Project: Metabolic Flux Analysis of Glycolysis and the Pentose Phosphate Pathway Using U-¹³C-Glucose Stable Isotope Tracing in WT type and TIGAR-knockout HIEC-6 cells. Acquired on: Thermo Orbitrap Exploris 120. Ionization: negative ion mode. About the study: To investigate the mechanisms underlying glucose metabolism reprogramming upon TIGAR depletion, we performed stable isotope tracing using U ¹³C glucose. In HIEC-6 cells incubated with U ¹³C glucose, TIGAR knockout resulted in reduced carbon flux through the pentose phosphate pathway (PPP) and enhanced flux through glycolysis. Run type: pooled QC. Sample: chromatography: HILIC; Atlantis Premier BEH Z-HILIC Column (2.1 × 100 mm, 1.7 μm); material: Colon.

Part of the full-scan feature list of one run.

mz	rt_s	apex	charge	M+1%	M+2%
141.0169	1	5.9e5	-	-	-
117.9289	2	7.9e5	-	-	-
160.9355	2	7.4e5	-	-	-
146.9660	3	7.1e5	-	-	-
168.9893	3	1.1e6	-	-	-
146.9660	4	6.8e5	-	-	-
223.0284	5	2.0e6	-	-	-
168.9893	5	9.9e5	-	-	-
163.8403	5	4.9e5	-	-	-
165.8373	6	4.5e5	-	-	-
116.9286	7	6.0e6	-	-	-
163.8403	7	4.6e5	-	-	-
165.8373	8	4.7e5	-	-	-
160.9355	8	7.0e5	-	-	-
116.9286	11	5.9e6	-	-	-
146.9660	14	6.7e5	-	-	-
146.9660	15	6.7e5	-	-	-
168.9894	16	1.0e6	-	-	-
146.9660	16	7.6e5	-	-	-
163.8403	17	4.5e5	-	-	-
116.9286	17	6.0e6	-	-	-
146.9660	18	7.1e5	-	-	-
160.9355	18	6.9e5	-	-	-
165.8373	19	5.0e5	-	-	-
160.9355	20	1.0e6	-	-	-
473.2826	20	2.8e6	1	30	5
163.8403	20	5.6e5	-	-	-
655.5519	20	5.1e5	1	46	12
91.0220	20	4.6e5	-	-	-
489.2776	20	4.5e5	1	33	-
485.2826	21	3.1e6	1	31	5
417.3222	21	7.2e5	1	24	-
374.2448	21	1.8e7	1	23	2
235.9737	21	1.6e6	-	-	-
117.9287	21	1.0e6	1	9	-
434.2661	21	9.1e5	1	23	-
136.8917	21	6.4e5	-	-	-
410.2216	21	5.6e5	1	17	37
165.8373	21	5.5e5	-	-	-
429.1950	21	4.6e5	-	-	-
116.9286	21	9.0e6	-	-	-
114.9341	21	4.6e5	-	-	-
168.9893	21	1.1e6	-	-	-
473.2181	21	1.0e6	1	29	5
163.8403	22	6.4e5	-	-	-
283.2643	22	7.3e6	1	19	2
223.0284	22	6.3e6	1	6	11
239.0597	22	1.6e6	1	5	10
224.0279	22	9.1e5	1	6	8
144.8664	22	5.1e5	-	-	-
255.2329	23	1.2e7	1	18	1
141.0169	23	7.2e5	-	-	-
168.9894	24	1.1e6	-	-	-
165.0409	24	1.0e6	1	6	8
149.0096	24	4.9e5	-	-	-
144.8666	24	4.6e5	-	-	-
116.9286	24	6.9e6	-	-	-
227.2017	24	1.2e6	1	18	-
146.9659	24	6.6e5	-	-	-
160.9355	27	6.8e5	-	-	-
116.9285	28	5.7e6	-	-	-
160.9355	28	6.7e5	-	-	-
146.9660	28	6.6e5	-	-	-
116.9286	29	6.0e6	-	-	-
225.0076	30	5.0e5	1	5	8
146.9660	31	6.4e5	-	-	-
209.1547	33	1.1e6	1	14	-
117.9287	33	6.7e5	-	-	-
253.1446	33	5.5e5	1	15	-
141.0169	34	7.3e5	-	-	-
194.9058	35	2.0e6	-	-	-
234.9758	35	9.4e5	1	6	-
235.9737	36	1.8e6	-	-	-
117.9287	37	6.3e5	-	-	-
146.9660	37	7.3e5	-	-	-
116.9286	39	5.4e6	-	-	-
116.9286	40	5.4e6	-	-	-
117.9287	40	6.6e5	-	-	-
146.9660	41	7.5e5	-	-	-
160.9358	42	5.4e5	-	-	-
117.9287	43	6.2e5	-	-	-
168.9894	44	9.8e5	-	-	-
146.9660	44	7.3e5	-	-	-
117.9287	45	6.1e5	-	-	-
117.9287	46	6.2e5	-	-	-
116.9286	48	5.1e6	-	-	-
141.0169	48	6.6e5	-	-	-
117.9289	49	5.7e5	-	-	-
146.9660	50	7.1e5	-	-	-
160.9358	50	5.2e5	-	-	-
117.9287	51	6.1e5	-	-	-
146.9660	53	7.2e5	-	-	-
116.9286	55	4.7e6	-	-	-
117.9287	55	6.0e5	-	-	-
146.9660	56	7.6e5	-	-	-
141.0169	56	6.5e5	-	-	-
116.9286	58	4.7e6	1	0	-
168.9893	58	9.2e5	-	-	-
146.9660	58	7.6e5	-	-	-
116.9286	58	4.8e6	1	0	-
160.9355	58	6.0e5	-	-	-
168.9894	61	9.7e5	-	-	-
117.9287	62	5.8e5	-	-	-
146.9660	62	7.9e5	-	-	-
234.9758	63	9.2e5	-	-	-
160.9356	64	4.9e5	-	-	-
116.9286	64	4.4e6	-	-	-
116.9286	65	4.7e6	-	-	-
160.9355	65	5.9e5	-	-	-
117.9287	65	5.5e5	-	-	-
183.0663	66	1.3e6	1	10	-
116.9285	66	4.5e6	-	-	-
160.9355	67	5.2e5	-	-	-
116.9286	67	4.6e6	-	-	-
117.9287	67	5.7e5	-	-	-
146.9660	68	7.7e5	-	-	-
160.9355	70	5.5e5	-	-	-
117.9287	72	5.2e5	-	-	-
160.9355	73	5.3e5	-	-	-
146.9660	73	7.7e5	-	-	-
116.9286	74	4.1e6	-	-	-
168.9894	75	9.1e5	-	-	-
146.9660	75	7.7e5	-	-	-
116.9286	77	4.2e6	-	-	-
160.9358	77	4.7e5	-	-	-
116.9286	78	4.1e6	-	-	-
117.9287	78	4.7e5	-	-	-
116.9286	79	4.0e6	-	-	-
146.9660	79	7.9e5	-	-	-
116.9286	80	4.0e6	-	-	-
117.9287	82	4.7e5	-	-	-
141.0169	83	7.2e5	-	-	-
168.9894	85	8.5e5	-	-	-
146.9660	85	7.9e5	-	-	-
116.9286	88	3.8e6	-	-	-
146.9659	88	8.0e5	-	-	-
168.9894	89	8.4e5	-	-	-
116.9286	90	3.6e6	-	-	-
168.9894	95	8.0e5	-	-	-
243.8993	96	4.0e6	-	-	-
198.9043	96	2.1e6	-	-	-
244.8972	96	2.1e6	1	3	3
245.8948	96	1.7e6	-	-	-
171.8853	96	9.3e5	-	-	-
217.8782	96	6.3e5	-	-	-
146.9660	96	1.7e6	-	-	-
116.9286	98	3.0e6	-	-	-
194.9058	98	9.4e5	-	-	-
146.9660	99	8.0e5	-	-	-
168.9893	100	7.4e5	-	-	-
116.9286	101	2.9e6	-	-	-
146.9660	103	7.8e5	-	-	-
116.9286	104	2.6e6	-	-	-
168.9894	105	6.7e5	-	-	-
168.9894	107	6.3e5	-	-	-
141.0169	107	9.5e5	-	-	-
146.9660	108	7.8e5	-	-	-
116.9286	110	2.3e6	-	-	-
194.9058	111	8.0e5	-	-	-
234.9758	111	1.8e6	-	-	-
146.9660	112	7.9e5	-	-	-
168.9893	113	6.3e5	-	-	-
116.9286	113	2.2e6	-	-	-
116.9286	114	2.1e6	-	-	-
141.0169	114	9.5e5	-	-	-
116.9286	116	2.1e6	-	-	-
146.9660	118	8.5e5	-	-	-
234.9758	121	2.1e6	-	-	-
141.0169	122	9.8e5	-	-	-
116.9286	123	2.0e6	-	-	-
217.0030	123	1.7e6	-	-	-
235.9737	123	4.3e6	-	-	-
134.8947	124	4.8e5	-	-	-
141.0169	125	9.7e5	-	-	-
116.9286	125	2.0e6	-	-	-
116.9286	127	2.1e6	-	-	-
235.9737	128	4.5e6	-	-	-
141.0169	128	1.0e6	-	-	-
146.9660	129	8.7e5	-	-	-
194.9060	130	7.1e5	-	-	-
134.8947	130	4.8e5	-	-	-
134.8947	132	4.7e5	-	-	-
116.9285	132	2.0e6	-	-	-
134.8947	136	5.5e5	-	-	-
116.9286	139	1.9e6	-	-	-
141.0170	141	1.0e6	-	-	-
146.9660	142	7.6e5	-	-	-
168.9894	142	5.0e5	-	-	-
170.8332	142	5.1e5	-	-	-
168.9893	143	4.5e5	-	-	-
116.9286	144	2.0e6	-	-	-
146.9660	144	7.6e5	-	-	-
170.8332	145	5.8e5	-	-	-
235.9737	146	4.8e6	-	-	-
116.9286	146	2.0e6	-	-	-
146.9660	147	7.5e5	-	-	-
235.9737	148	4.8e6	-	-	-
146.9661	148	6.3e5	-	-	-
116.9286	149	1.8e6	-	-	-
211.9292	151	4.9e5	-	-	-
116.9286	152	1.8e6	-	-	-
146.9660	152	6.8e5	-	-	-
116.9286	154	1.9e6	-	-	-
141.0169	154	1.0e6	-	-	-
146.9660	154	6.9e5	-	-	-
141.0169	157	1.0e6	-	-	-
170.8332	157	6.8e5	1	7	-
146.9660	157	6.4e5	-	-	-
217.0030	159	1.5e6	-	-	-
141.0169	159	1.1e6	-	-	-
168.8362	160	4.8e5	-	-	-
234.9758	160	3.0e6	-	-	-
146.9660	160	6.9e5	-	-	-
235.9737	161	5.0e6	-	-	-
116.9286	163	2.0e6	-	-	-
165.8373	163	4.5e5	-	-	-
116.9286	167	1.9e6	-	-	-
170.8332	167	6.7e5	-	-	-
116.9286	168	2.1e6	-	-	-
194.9058	168	1.0e6	-	-	-
141.0169	169	1.2e6	-	-	-
235.9737	170	5.6e6	1	1	-
146.9660	171	5.5e5	-	-	-
234.9758	171	3.4e6	-	-	-
116.9286	171	2.2e6	-	-	-
170.8332	171	6.7e5	-	-	-
211.9292	173	5.5e5	-	-	-
116.9285	173	2.0e6	-	-	-
165.8373	174	4.5e5	-	-	-
116.9286	176	2.3e6	-	-	-
141.0169	176	1.2e6	-	-	-
146.9660	178	5.5e5	-	-	-
201.0255	178	6.7e5	-	-	-
235.9737	180	6.1e6	-	-	-
141.0169	180	1.2e6	-	-	-
146.9660	180	5.2e5	-	-	-
170.8332	182	5.6e5	-	-	-
116.9286	183	2.4e6	-	-	-
165.8373	185	4.6e5	-	-	-
136.8917	186	5.9e5	-	-	-
163.8403	186	4.5e5	-	-	-
116.9286	187	2.8e6	-	-	-
235.9736	188	6.0e6	-	-	-
234.9758	189	3.8e6	-	-	-
170.8332	189	5.6e5	-	-	-
201.0255	189	6.8e5	-	-	-
235.9737	191	6.4e6	-	-	-
234.9758	191	4.0e6	-	-	-
170.8332	192	5.5e5	-	-	-
235.9737	194	6.5e6	-	-	-
234.9758	194	4.1e6	-	-	-
217.0030	194	3.2e6	-	-	-
116.9286	194	2.5e6	-	-	-
236.9713	194	1.6e6	-	-	-
191.9838	195	7.2e5	-	-	-
170.8332	196	5.1e5	-	-	-
116.9286	196	2.6e6	-	-	-
141.0169	196	1.4e6	-	-	-
146.9660	196	4.8e5	-	-	-
236.9769	197	4.5e5	-	-	-
116.9286	198	2.7e6	-	-	-
235.9737	199	6.3e6	-	-	-
116.9286	199	2.7e6	-	-	-
141.0169	200	1.5e6	-	-	-
116.9285	201	2.8e6	-	-	-
235.9737	203	6.1e6	-	-	-
158.9391	203	9.8e5	-	-	-
146.9660	204	4.9e5	-	-	-
194.9058	205	1.6e6	-	-	-
116.9286	205	3.0e6	-	-	-
134.8948	206	5.5e6	-	-	-
135.8948	206	8.8e5	1	9	-
146.8634	206	6.2e5	-	-	-
211.9292	207	6.9e5	1	5	-
170.8332	207	1.5e6	1	6	17
144.8664	207	1.2e6	-	-	-
190.8593	207	1.2e6	-	-	-
192.8563	207	8.1e5	-	-	-
167.8344	207	7.6e6	1	13	-
136.8917	207	5.2e6	-	-	-
197.8079	207	1.6e6	-	-	-
155.8656	207	1.0e6	-	-	-
134.8947	208	2.8e7	-	-	-
163.8403	208	2.6e7	-	-	-
162.8425	208	6.6e6	1	3	85
153.8686	208	1.7e6	-	-	-
236.9713	208	1.3e6	-	-	-
132.9002	208	1.3e6	-	-	-
165.8373	208	2.5e7	-	-	-
167.8344	208	8.3e6	-	-	-
135.8948	208	3.4e6	1	6	29
166.8350	208	2.1e6	-	-	-
197.8079	208	2.0e6	1	23	54
195.8108	208	1.5e6	-	-	-
294.7085	208	1.1e6	-	-	-
168.8320	208	9.8e5	-	-	-
292.7119	208	9.4e5	-	-	-
296.7053	208	8.1e5	-	-	-
200.8062	208	6.6e5	-	-	-
295.7071	208	5.3e5	-	-	-
234.8199	208	4.8e5	-	-	-
134.8947	208	2.8e7	-	-	-
136.8917	208	8.6e6	-	-	-
153.8687	208	1.6e6	-	-	-
155.8657	208	1.3e6	-	-	-
166.8366	208	1.2e6	-	-	-
202.0788	208	1.0e6	1	16	-
169.8314	208	8.9e5	-	-	-
189.8613	208	8.0e5	-	-	-
293.7104	208	6.6e5	-	-	-
203.0866	208	4.7e5	-	-	-
189.8614	209	8.3e5	-	-	-
164.8378	209	8.1e5	1	21	-
168.9893	209	4.6e5	-	-	-
155.8657	209	9.3e5	-	-	-
219.8454	209	4.9e5	-	-	-
190.8593	209	1.2e6	-	-	-
172.8302	209	8.1e5	-	-	-
187.8847	210	6.8e5	-	-	-
116.9286	210	3.2e6	-	-	-
201.0255	210	5.1e5	-	-	-
234.9758	211	3.9e6	-	-	-
236.9713	211	1.5e6	-	-	-
116.9286	211	3.2e6	-	-	-
235.9737	211	5.8e6	-	-	-
141.0169	211	1.9e6	-	-	-
191.9838	211	6.6e5	-	-	-
118.9183	212	7.1e5	-	-	-
158.9391	212	1.0e6	-	-	-
116.9286	213	3.4e6	-	-	-
116.9286	213	3.4e6	-	-	-
235.9737	215	5.8e6	1	1	-
141.0169	215	1.9e6	-	-	-
234.9758	216	3.8e6	-	-	-
211.9292	218	5.6e5	-	-	-
116.9286	219	3.8e6	-	-	-
141.0169	220	1.9e6	-	-	-
136.8917	221	8.9e5	-	-	-
191.9838	221	6.2e5	-	-	-
116.9725	223	5.0e5	-	-	-
141.0169	224	2.1e6	-	-	-
116.9286	225	3.8e6	-	-	-
117.9287	225	4.7e5	-	-	-
116.9725	227	4.6e5	-	-	-
117.9287	227	5.1e5	-	-	-
236.9712	228	1.5e6	-	-	-
116.9286	230	4.2e6	-	-	-
117.9287	230	5.0e5	-	-	-
116.9286	231	4.4e6	-	-	-
116.9286	233	4.3e6	-	-	-
117.9287	233	5.3e5	-	-	-
235.9737	235	5.3e6	-	-	-
116.9286	235	4.6e6	-	-	-
236.9712	235	1.4e6	-	-	-
191.9838	238	6.0e5	-	-	-
141.0169	238	2.0e6	-	-	-
116.9285	240	4.8e6	1	0	-
217.0030	240	1.4e6	-	-	-
116.9286	242	5.0e6	-	-	-
136.8917	243	8.3e5	-	-	-
116.9286	243	5.3e6	-	-	-
141.0169	243	2.0e6	-	-	-
158.9391	243	1.0e6	-	-	-
116.9285	244	5.1e6	-	-	-
116.9286	245	4.8e6	-	-	-
117.9287	248	6.4e5	-	-	-
136.8917	248	7.8e5	-	-	-
116.9725	248	4.5e5	-	-	-
141.0169	249	2.2e6	-	-	-
217.0030	250	1.2e6	-	-	-
116.9725	251	5.3e5	-	-	-
195.9058	252	8.6e5	-	-	-
481.9827	252	8.3e5	1	20	-
480.9851	252	5.1e5	-	-	-
141.0170	253	8.1e6	1	5	1
305.0231	253	1.0e6	1	10	-
236.9528	253	8.3e5	1	3	5
117.9287	253	8.6e5	-	-	-
387.0261	253	7.8e5	1	11	-
223.0200	253	7.4e5	-	-	-
469.0292	253	4.6e5	1	13	-
141.0169	253	8.7e6	1	5	1
116.9286	253	7.4e6	-	-	-
272.8832	253	5.6e5	-	-	-
134.8948	253	6.6e5	-	-	-
116.9286	254	6.3e6	-	-	-
134.8947	256	2.2e6	-	-	-
116.9286	256	5.6e6	-	-	-
117.9287	257	6.8e5	-	-	-
116.9286	258	5.9e6	-	-	-
236.9712	258	1.3e6	-	-	-
118.9183	258	5.0e5	-	-	-
117.9287	261	7.1e5	-	-	-
168.9893	261	4.8e5	-	-	-
116.9286	261	5.6e6	-	-	-
201.0255	262	5.5e5	-	-	-
116.9285	262	6.0e6	-	-	-
235.9736	262	5.0e6	-	-	-
168.9893	264	4.5e5	-	-	-
116.9286	264	5.6e6	-	-	-
